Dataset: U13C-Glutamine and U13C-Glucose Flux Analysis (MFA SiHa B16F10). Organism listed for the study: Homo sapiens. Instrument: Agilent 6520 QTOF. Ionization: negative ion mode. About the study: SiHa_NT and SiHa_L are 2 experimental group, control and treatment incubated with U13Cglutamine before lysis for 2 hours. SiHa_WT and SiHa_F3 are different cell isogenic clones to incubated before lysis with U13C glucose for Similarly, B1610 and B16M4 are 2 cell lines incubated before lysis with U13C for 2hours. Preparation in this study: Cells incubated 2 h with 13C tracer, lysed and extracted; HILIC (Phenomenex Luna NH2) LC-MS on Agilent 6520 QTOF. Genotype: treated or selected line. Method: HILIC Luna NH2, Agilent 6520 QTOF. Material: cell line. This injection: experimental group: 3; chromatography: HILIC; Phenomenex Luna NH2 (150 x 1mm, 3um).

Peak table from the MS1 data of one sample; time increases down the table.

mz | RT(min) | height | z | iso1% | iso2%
273.984 | 9.65 | 3.6e3 | - | - | -
148.990 | 9.65 | 2.8e3 | - | - | -
180.059 | 9.65 | 1.6e3 | - | - | -
332.084 | 9.65 | 1.5e3 | - | - | -
238.064 | 9.65 | 1.5e3 | - | - | -
323.091 | 9.65 | 1.3e3 | - | - | -
405.972 | 9.65 | 1.2e3 | - | - | -
319.124 | 9.65 | 1.1e3 | - | - | -
286.102 | 9.66 | 3.3e3 | - | - | -
206.068 | 9.66 | 2.6e3 | - | - | -
808.563 | 9.66 | 2.4e3 | 1 | 56 | -
222.015 | 9.66 | 2.2e3 | - | - | -
192.996 | 9.66 | 1.6e3 | - | - | -
337.083 | 9.66 | 1.6e3 | - | - | -
280.078 | 9.66 | 1.5e3 | - | - | -
311.090 | 9.66 | 1.5e3 | - | - | -
326.101 | 9.66 | 1.3e3 | - | - | -
300.991 | 9.66 | 1.1e3 | - | - | -
196.008 | 9.66 | 1.1e3 | - | - | -
305.009 | 9.68 | 3.7e3 | - | - | -
117.033 | 9.68 | 2.5e3 | - | - | -
152.000 | 9.68 | 2.3e3 | - | - | -
310.085 | 9.68 | 1.1e3 | - | - | -
282.084 | 9.70 | 3.1e3 | - | - | -
114.024 | 9.70 | 2.8e3 | - | - | -
117.035 | 9.70 | 2.5e3 | - | - | -
285.101 | 9.70 | 2.5e3 | - | - | -
308.096 | 9.70 | 2.4e3 | - | - | -
135.045 | 9.70 | 1.6e3 | - | - | -
294.080 | 9.70 | 1.6e3 | - | - | -
340.098 | 9.70 | 1.2e3 | - | - | -
163.041 | 9.71 | 1.2e3 | - | - | -
92.034 | 9.71 | 1.2e3 | - | - | -
235.073 | 9.71 | 1.1e3 | - | - | -
130.052 | 9.73 | 3.3e3 | - | - | -
1010.025 | 9.73 | 2.1e3 | - | - | -
180.055 | 9.73 | 1.3e3 | - | - | -
305.111 | 9.73 | 1.1e3 | - | - | -
261.060 | 9.75 | 2.5e3 | - | - | -
1013.035 | 9.75 | 1.6e3 | - | - | -
419.087 | 9.75 | 1.4e3 | - | - | -
521.116 | 9.75 | 1.2e3 | - | - | -
281.084 | 9.75 | 1.1e3 | - | - | -
288.985 | 9.76 | 2.8e3 | - | - | -
291.996 | 9.76 | 2.1e3 | - | - | -
405.070 | 9.76 | 2.0e3 | - | - | -
203.055 | 9.76 | 1.6e3 | - | - | -
149.054 | 9.76 | 1.4e3 | - | - | -
89.024 | 9.76 | 1.4e3 | - | - | -
120.038 | 9.76 | 1.3e3 | - | - | -
291.096 | 9.76 | 1.1e3 | - | - | -
325.031 | 9.78 | 2.3e3 | - | - | -
408.080 | 9.78 | 1.4e3 | - | - | -
116.034 | 9.80 | 1.9e3 | - | - | -
524.296 | 9.80 | 1.6e3 | - | - | -
129.053 | 9.80 | 1.0e3 | - | - | -
130.084 | 9.83 | 1.8e3 | - | - | -
288.072 | 9.83 | 1.4e3 | - | - | -
637.208 | 9.83 | 1.1e3 | - | - | -
220.059 | 9.83 | 1.1e3 | - | - | -
519.110 | 9.85 | 2.0e3 | 1 | 38 | -
330.085 | 9.85 | 1.0e3 | - | - | -
391.124 | 9.85 | 9.9e2 | - | - | -
129.019 | 9.86 | 1.3e3 | - | - | -
636.210 | 9.86 | 1.3e3 | - | - | -
522.282 | 9.88 | 2.6e3 | 1 | 44 | -
289.060 | 9.88 | 1.1e3 | - | - | -
261.056 | 9.90 | 1.8e3 | - | - | -
186.114 | 9.90 | 1.1e3 | - | - | -
405.152 | 9.91 | 2.2e3 | - | - | -
162.066 | 9.91 | 1.1e3 | - | - | -
782.566 | 9.91 | 1.1e3 | - | - | -
792.578 | 9.91 | 1.0e3 | - | - | -
161.994 | 9.93 | 2.7e3 | - | - | -
144.030 | 9.93 | 1.4e3 | - | - | -
728.549 | 9.95 | 1.1e3 | - | - | -
406.157 | 9.95 | 1.1e3 | - | - | -
272.991 | 9.95 | 1.1e3 | - | - | -
347.094 | 9.95 | 1.1e3 | - | - | -
417.077 | 9.95 | 1.1e3 | - | - | -
217.032 | 9.96 | 2.8e3 | - | - | -
276.059 | 9.96 | 2.0e3 | - | - | -
234.068 | 9.96 | 1.4e3 | - | - | -
180.065 | 9.96 | 1.3e3 | - | - | -
451.177 | 9.96 | 1.0e3 | - | - | -
177.037 | 9.96 | 1.0e3 | - | - | -
452.176 | 9.98 | 2.8e3 | - | - | -
226.089 | 9.98 | 2.6e3 | - | - | -
727.546 | 10.00 | 3.4e3 | - | - | -
345.098 | 10.00 | 2.0e3 | - | - | -
790.575 | 10.01 | 1.9e3 | - | - | -
231.058 | 10.01 | 1.9e3 | - | - | -
193.058 | 10.01 | 1.8e3 | - | - | -
104.035 | 10.01 | 1.6e3 | - | - | -
163.991 | 10.01 | 1.0e3 | - | - | -
88.041 | 10.03 | 3.6e3 | - | - | -
558.361 | 10.05 | 1.7e3 | - | - | -
304.065 | 10.06 | 2.2e3 | - | - | -
445.198 | 10.06 | 2.1e3 | - | - | -
465.169 | 10.06 | 1.6e3 | 1 | 45 | -
242.080 | 10.06 | 1.6e3 | - | - | -
272.007 | 10.06 | 1.6e3 | - | - | -
983.000 | 10.06 | 1.6e3 | - | - | -
389.117 | 10.06 | 1.3e3 | - | - | -
334.140 | 10.06 | 1.0e3 | - | - | -
235.180 | 10.06 | 9.8e2 | - | - | -
399.052 | 10.06 | 9.8e2 | - | - | -
332.064 | 10.08 | 2.0e3 | - | - | -
126.017 | 10.08 | 1.8e3 | - | - | -
400.053 | 10.10 | 2.4e3 | - | - | -
216.086 | 10.11 | 3.1e3 | - | - | -
288.066 | 10.13 | 1.2e3 | - | - | -
186.035 | 10.13 | 1.1e3 | - | - | -
130.086 | 10.15 | 1.6e3 | - | - | -
287.143 | 10.16 | 3.0e3 | - | - | -
844.605 | 10.16 | 2.0e3 | - | - | -
406.160 | 10.16 | 1.1e3 | - | - | -
255.232 | 10.20 | 2.5e3 | - | - | -
164.039 | 10.20 | 2.2e3 | - | - | -
309.110 | 10.20 | 1.2e3 | - | - | -
288.126 | 10.20 | 1.1e3 | - | - | -
217.082 | 10.21 | 2.9e3 | - | - | -
287.643 | 10.21 | 1.0e3 | - | - | -
281.089 | 10.23 | 1.6e3 | - | - | -
731.545 | 10.23 | 1.0e3 | - | - | -
309.114 | 10.25 | 1.6e3 | - | - | -
120.038 | 10.25 | 1.1e3 | - | - | -
331.112 | 10.26 | 2.2e3 | - | - | -
806.596 | 10.26 | 2.1e3 | - | - | -
140.015 | 10.26 | 1.8e3 | - | - | -
296.081 | 10.26 | 1.6e3 | - | - | -
305.083 | 10.26 | 1.5e3 | - | - | -
845.609 | 10.26 | 1.1e3 | - | - | -
236.028 | 10.28 | 1.5e3 | - | - | -
340.108 | 10.28 | 1.4e3 | - | - | -
769.554 | 10.28 | 1.3e3 | - | - | -
189.082 | 10.28 | 1.0e3 | - | - | -
329.091 | 10.28 | 1.0e3 | - | - | -
777.563 | 10.30 | 1.0e3 | - | - | -
285.099 | 10.31 | 3.1e3 | - | - | -
756.552 | 10.31 | 1.1e3 | - | - | -
275.102 | 10.31 | 1.1e3 | - | - | -
331.109 | 10.33 | 2.2e3 | - | - | -
137.035 | 10.33 | 1.9e3 | - | - | -
730.541 | 10.33 | 1.8e3 | - | - | -
804.608 | 10.35 | 3.5e3 | 1 | 51 | -
177.042 | 10.36 | 1.9e3 | - | - | -
819.595 | 10.36 | 1.6e3 | - | - | -
289.059 | 10.36 | 1.4e3 | - | - | -
189.087 | 10.36 | 1.1e3 | - | - | -
391.102 | 10.38 | 2.5e3 | - | - | -
832.608 | 10.40 | 2.7e3 | - | - | -
820.576 | 10.40 | 1.5e3 | - | - | -
192.026 | 10.40 | 1.3e3 | - | - | -
365.156 | 10.40 | 1.3e3 | - | - | -
347.090 | 10.40 | 1.2e3 | - | - | -
272.010 | 10.41 | 1.7e3 | - | - | -
406.156 | 10.43 | 1.1e3 | - | - | -
280.135 | 10.45 | 1.8e3 | 2 | 33 | -
356.102 | 10.45 | 1.8e3 | - | - | -
451.086 | 10.45 | 1.5e3 | - | - | -
171.138 | 10.45 | 1.1e3 | - | - | -
323.099 | 10.45 | 1.0e3 | - | - | -
140.013 | 10.46 | 3.4e3 | - | - | -
271.098 | 10.46 | 3.2e3 | - | - | -
320.011 | 10.46 | 1.4e3 | - | - | -
168.028 | 10.46 | 1.3e3 | - | - | -
323.095 | 10.46 | 1.2e3 | - | - | -
429.105 | 10.46 | 1.1e3 | - | - | -
345.092 | 10.50 | 1.7e3 | - | - | -
98.025 | 10.51 | 1.8e3 | - | - | -
296.072 | 10.51 | 1.5e3 | - | - | -
116.070 | 10.53 | 2.9e3 | - | - | -
149.055 | 10.53 | 1.6e3 | - | - | -
296.067 | 10.53 | 1.2e3 | - | - | -
193.054 | 10.55 | 2.3e3 | - | - | -
195.043 | 10.56 | 3.6e3 | - | - | -
236.044 | 10.56 | 2.4e3 | - | - | -
72.046 | 10.56 | 1.8e3 | - | - | -
833.610 | 10.56 | 1.5e3 | - | - | -
192.027 | 10.56 | 1.2e3 | - | - | -
356.105 | 10.60 | 1.5e3 | - | - | -
834.593 | 10.60 | 1.3e3 | - | - | -
236.049 | 10.65 | 2.3e3 | - | - | -
272.116 | 10.65 | 1.7e3 | - | - | -
173.056 | 10.65 | 1.5e3 | - | - | -
211.000 | 10.66 | 1.3e3 | - | - | -
203.066 | 10.66 | 1.3e3 | - | - | -
790.575 | 10.66 | 1.1e3 | - | - | -
187.072 | 10.68 | 1.7e3 | - | - | -
820.579 | 10.70 | 1.4e3 | - | - | -
289.062 | 10.71 | 1.3e3 | - | - | -
211.036 | 10.76 | 3.0e3 | - | - | -
818.591 | 10.76 | 2.8e3 | - | - | -
443.130 | 10.76 | 1.3e3 | 1 | 42 | -
210.924 | 10.76 | 9.9e2 | - | - | -
465.161 | 10.76 | 9.7e2 | - | - | -
275.107 | 10.78 | 1.6e3 | - | - | -
389.119 | 10.78 | 1.1e3 | - | - | -
274.126 | 10.80 | 2.6e3 | - | - | -
